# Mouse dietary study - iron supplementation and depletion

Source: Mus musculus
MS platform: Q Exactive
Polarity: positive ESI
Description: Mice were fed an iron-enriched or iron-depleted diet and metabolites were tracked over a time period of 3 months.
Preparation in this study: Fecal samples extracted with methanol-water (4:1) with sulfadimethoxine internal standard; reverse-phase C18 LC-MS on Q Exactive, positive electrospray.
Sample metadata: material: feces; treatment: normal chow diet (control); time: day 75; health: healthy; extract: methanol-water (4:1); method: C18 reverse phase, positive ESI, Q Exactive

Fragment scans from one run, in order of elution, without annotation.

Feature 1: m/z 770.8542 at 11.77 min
430.9141  9
362.9266  20
294.9400  6
226.9753  2
226.9517  100
158.9643  52
90.9773  35

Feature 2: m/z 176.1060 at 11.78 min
176.1059  40
153.0898  4
135.0793  100
134.0715  46
109.0400  3
108.0687  5
95.0610  3
94.0531  15
93.0453  4
82.0532  6

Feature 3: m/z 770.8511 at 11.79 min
430.9151  10
362.9268  24
294.9391  5
226.9518  100
158.9643  51
91.9232  2
90.9773  36

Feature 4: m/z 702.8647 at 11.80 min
430.9139  7
362.9267  18
294.9395  6
226.9518  100
158.9643  58
90.9773  42

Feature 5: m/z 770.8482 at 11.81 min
430.9141  13
362.9265  23
294.9372  5
226.9516  100
158.9642  54
90.9772  36

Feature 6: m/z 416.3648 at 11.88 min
416.3651  94
205.1225  3
191.1068  30
177.0911  5
164.0834  5
152.0834  11
151.0755  100
150.0677  25
123.0807  2
122.0729  3

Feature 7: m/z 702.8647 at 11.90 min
430.9129  6
362.9265  18
294.9393  7
226.9516  100
158.9642  53
90.9772  39

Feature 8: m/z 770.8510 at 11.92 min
430.9151  10
362.9268  24
294.9384  5
226.9517  100
158.9642  47
90.9773  35

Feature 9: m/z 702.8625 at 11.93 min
430.9148  5
362.9264  19
294.9388  7
226.9517  100
158.9642  52
90.9772  38

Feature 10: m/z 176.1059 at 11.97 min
176.1058  43
153.0897  4
135.0793  100
134.0715  44
109.0401  3
108.0687  5
95.0609  3
94.0531  15
93.0453  4
82.0532  6

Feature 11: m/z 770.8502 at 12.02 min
430.9141  11
362.9267  22
294.9391  5
226.9518  100
158.9642  52
90.9773  34

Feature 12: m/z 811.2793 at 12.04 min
607.3139  14
539.3308  16
471.3427  100
411.3233  3
226.9521  2
158.9645  3
104.9928  23
91.9229  3
90.9770  2

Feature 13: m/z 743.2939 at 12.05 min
607.3128  3
539.3299  12
471.3425  100
411.3223  3
158.9645  2
104.9929  27
90.9772  5

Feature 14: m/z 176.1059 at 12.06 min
176.1058  41
153.0898  4
135.0792  100
134.0715  46
109.0400  3
108.0687  4
95.0609  3
94.0531  16
93.0453  4
82.0532  6

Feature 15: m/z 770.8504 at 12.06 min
430.9149  11
362.9265  24
294.9395  6
226.9518  100
158.9643  52
90.9773  39

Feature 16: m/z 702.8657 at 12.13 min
430.9131  5
362.9264  18
294.9391  6
226.9517  100
158.9643  52
90.9773  40

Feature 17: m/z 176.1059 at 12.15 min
176.1059  38
153.0897  3
135.0793  100
134.0715  46
109.0401  3
108.0687  5
95.0609  3
94.0531  15
93.0453  4
82.0532  5

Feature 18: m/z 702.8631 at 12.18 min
430.9146  4
362.9266  19
294.9392  5
226.9518  100
158.9643  55
90.9773  40

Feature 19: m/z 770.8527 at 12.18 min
430.9141  10
362.9264  24
294.9389  7
226.9518  100
158.9643  50
90.9773  37

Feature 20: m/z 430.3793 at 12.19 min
430.3803  89
226.9516  2
205.1224  13
191.1067  3
177.0910  3
166.0945  10
165.0912  100
164.1134  2
164.0834  41
163.1119  4
158.9641  3
149.0962  3
137.0962  3
136.0885  5
90.9772  3

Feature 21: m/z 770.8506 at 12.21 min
430.9143  9
362.9264  22
294.9391  6
226.9517  100
158.9643  57
90.9773  39

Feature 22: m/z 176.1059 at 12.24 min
176.1058  41
153.0897  4
135.0793  100
134.0715  42
109.0401  2
108.0686  4
95.0609  3
94.0531  14
93.0453  4
82.0532  5

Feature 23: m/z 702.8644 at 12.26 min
430.9138  5
362.9265  21
294.9387  6
226.9517  100
158.9643  53
90.9773  40

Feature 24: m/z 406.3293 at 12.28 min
406.3296  100
360.3242  87
360.2812  5
329.0176  17
328.0143  4
189.9783  3
186.0453  3
175.9729  3
154.9754  3
135.1667  3
123.9894  3
91.9219  4
86.8831  3

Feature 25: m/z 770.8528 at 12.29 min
430.9146  9
362.9265  20
294.9390  6
226.9518  100
158.9643  48
90.9773  33

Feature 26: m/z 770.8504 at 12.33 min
430.9139  9
362.9267  21
294.9391  5
226.9517  100
158.9643  52
90.9773  34

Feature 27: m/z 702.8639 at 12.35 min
430.9146  5
362.9265  20
294.9388  6
226.9517  100
158.9643  51
90.9772  38

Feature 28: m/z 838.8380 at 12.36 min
498.9006  2
430.9145  17
362.9267  22
294.9395  5
226.9517  100
158.9643  46
90.9773  29

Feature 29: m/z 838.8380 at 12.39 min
430.9138  18
362.9267  26
294.9381  5
226.9517  100
158.9643  48
90.9773  31

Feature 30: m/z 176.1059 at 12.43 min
176.1058  41
153.0897  4
135.0792  100
134.0714  44
109.0400  3
108.0686  5
95.0609  3
94.0531  14
93.0453  4
82.0532  5

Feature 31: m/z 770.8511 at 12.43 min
430.9146  8
362.9262  21
294.9386  6
226.9517  100
158.9642  52
90.9772  36

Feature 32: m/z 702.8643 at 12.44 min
430.9138  4
362.9267  18
294.9391  5
226.9517  100
158.9643  48
90.9773  37

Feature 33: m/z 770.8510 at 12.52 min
430.9145  10
362.9265  22
294.9387  6
226.9517  100
158.9643  49
90.9773  37

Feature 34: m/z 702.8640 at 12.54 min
430.9138  5
362.9266  20
294.9391  6
226.9517  100
158.9643  54
90.9772  38

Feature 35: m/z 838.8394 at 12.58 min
430.9143  19
362.9267  24
294.9394  6
226.9518  100
158.9643  40
90.9773  26

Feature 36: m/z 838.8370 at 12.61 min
498.9019  2
430.9138  20
362.9268  26
294.9389  7
226.9517  100
158.9643  46
90.9772  30

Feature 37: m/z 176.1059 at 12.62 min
176.1059  39
153.0898  4
135.0793  100
134.0715  46
109.0402  3
108.0687  4
95.0609  3
94.0531  15
93.0453  4
82.0532  5

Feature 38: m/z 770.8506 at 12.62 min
430.9139  8
362.9265  22
294.9391  4
226.9517  100
158.9642  47
90.9773  34

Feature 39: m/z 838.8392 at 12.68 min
498.8995  2
430.9144  18
362.9265  23
294.9400  5
226.9518  100
158.9644  46
90.9773  29

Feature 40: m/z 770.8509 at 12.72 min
430.9142  8
362.9268  21
294.9389  6
226.9518  100
158.9643  52
90.9773  34

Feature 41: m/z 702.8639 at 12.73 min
430.9156  5
362.9265  19
294.9392  7
226.9516  100
158.9642  52
90.9772  39

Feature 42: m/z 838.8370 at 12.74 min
498.8980  2
430.9141  18
362.9266  26
294.9390  7
226.9518  100
158.9643  47
90.9773  29

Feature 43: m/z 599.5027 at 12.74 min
599.5018  100
552.7300  1
499.4128  4
459.3821  2
453.9521  1
431.4948  1
401.8617  1
249.1468  13
242.1498  1
240.0162  1
226.9525  3
209.1149  13
158.9646  3
140.1857  1
90.9773  4
81.0707  1

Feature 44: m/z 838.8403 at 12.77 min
498.9003  3
430.9140  17
362.9262  22
294.9391  6
226.9517  100
158.9643  48
90.9772  25

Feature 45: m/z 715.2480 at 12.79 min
647.2559  3
300.8956  8
232.9081  48
164.9207  100
142.9387  14

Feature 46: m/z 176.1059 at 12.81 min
176.1058  40
153.0897  4
135.0792  100
134.0715  43
109.0401  2
108.0686  4
95.0609  3
94.0531  14
93.0453  4
82.0532  6

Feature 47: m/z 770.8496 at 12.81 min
430.9135  9
362.9266  20
294.9389  6
226.9517  100
158.9643  51
90.9773  36

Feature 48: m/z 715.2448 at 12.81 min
647.2576  2
300.8952  7
232.9081  49
164.9206  100
142.9388  15

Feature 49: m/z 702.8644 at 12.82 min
430.9142  5
362.9265  18
294.9390  6
226.9516  100
158.9642  52
90.9772  38

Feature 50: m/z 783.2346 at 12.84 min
647.2556  3
300.8954  15
232.9081  70
226.9526  6
164.9206  100
158.9638  5
142.9387  16
90.9772  9

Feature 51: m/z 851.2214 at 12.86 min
647.2569  6
436.8687  3
368.8843  13
300.8949  30
232.9319  3
232.9080  78
226.9521  5
164.9206  100
158.9646  7
142.9391  12
90.9772  6

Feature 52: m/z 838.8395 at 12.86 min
430.9146  18
362.9262  24
294.9390  5
226.9516  100
158.9643  46
90.9773  25

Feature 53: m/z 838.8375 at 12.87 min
430.9134  15
362.9268  22
294.9380  5
226.9516  100
158.9642  41
90.9773  28

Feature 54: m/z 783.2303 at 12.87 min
647.2496  3
511.2850  2
368.8829  3
300.8956  14
232.9320  2
232.9079  64
226.9514  4
164.9207  100
158.9641  5
142.9388  12
90.9771  7

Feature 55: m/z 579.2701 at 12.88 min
164.9207  100
142.9388  17

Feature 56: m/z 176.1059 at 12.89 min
176.1059  39
153.0899  3
135.0793  100
134.0715  46
109.0401  3
108.0687  4
95.0610  3
94.0532  15
93.0454  5
82.0532  5

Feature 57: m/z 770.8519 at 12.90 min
430.9142  10
362.9265  24
294.9397  6
226.9517  100
158.9643  52
90.9772  37

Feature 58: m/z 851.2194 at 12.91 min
647.2589  8
579.2584  3
436.8725  2
368.8836  13
310.1910  2
300.8959  38
232.9317  2
232.9081  70
226.9517  7
164.9207  100
158.9648  6
142.9387  11
90.9771  6

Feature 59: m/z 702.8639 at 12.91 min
430.9139  4
362.9262  19
294.9382  6
226.9517  100
158.9642  53
90.9773  40

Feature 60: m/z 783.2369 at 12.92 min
647.2535  3
368.8825  3
300.8957  12
232.9081  63
226.9515  5
164.9207  100
158.9644  6
142.9388  13
90.9773  7

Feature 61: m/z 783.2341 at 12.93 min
647.2536  4
368.8815  3
300.8955  13
232.9082  65
226.9517  4
184.0727  2
164.9207  100
158.9647  5
142.9387  14
90.9773  9

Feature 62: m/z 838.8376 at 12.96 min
430.9139  18
362.9267  26
294.9398  6
226.9517  100
158.9643  49
90.9773  31

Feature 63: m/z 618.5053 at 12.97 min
618.5045  57
600.4684  3
558.4865  100
528.4747  6
524.8225  3
348.2556  4
334.2438  3
288.9314  3
264.2701  12
253.2172  3
252.2671  3
123.9052  2
95.0863  3

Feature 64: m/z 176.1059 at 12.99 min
176.1059  38
153.0897  4
136.0746  3
135.0793  100
134.0715  44
109.0401  3
108.0686  4
95.0609  4
94.0531  14
93.0453  4
82.0532  6

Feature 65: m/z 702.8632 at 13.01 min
430.9147  6
362.9265  20
294.9392  6
226.9517  100
158.9643  53
90.9773  39

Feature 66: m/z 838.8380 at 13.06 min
498.9011  2
430.9145  17
362.9265  23
294.9386  5
226.9517  100
158.9643  44
90.9773  27

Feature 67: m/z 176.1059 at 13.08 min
176.1058  42
153.0897  4
135.0792  100
134.0715  44
109.0401  3
108.0686  5
95.0609  3
94.0531  15
93.0453  4
82.0532  6

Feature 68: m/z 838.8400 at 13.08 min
498.9001  2
430.9138  18
362.9268  25
294.9394  5
226.9517  100
158.9643  46
90.9773  30

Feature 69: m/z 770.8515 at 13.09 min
430.9144  10
362.9266  20
294.9392  5
226.9518  100
158.9643  48
90.9773  36

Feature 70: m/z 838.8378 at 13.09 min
498.9014  2
430.9141  18
362.9266  25
294.9388  6
226.9518  100
158.9643  45
90.9773  29

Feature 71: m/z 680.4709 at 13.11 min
663.4542  27
607.3917  50
551.3291  51
495.2662  100
439.2036  54
383.1409  31
339.2546  2
327.0782  13

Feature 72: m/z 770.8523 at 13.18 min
430.9144  9
362.9267  22
294.9390  5
226.9517  100
158.9643  49
90.9773  34

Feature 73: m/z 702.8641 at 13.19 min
430.9142  5
362.9265  18
294.9391  5
226.9517  100
158.9642  51
90.9772  38

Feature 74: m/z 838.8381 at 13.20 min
498.9006  2
430.9139  22
362.9264  26
294.9385  6
226.9516  100
158.9642  43
90.9772  30
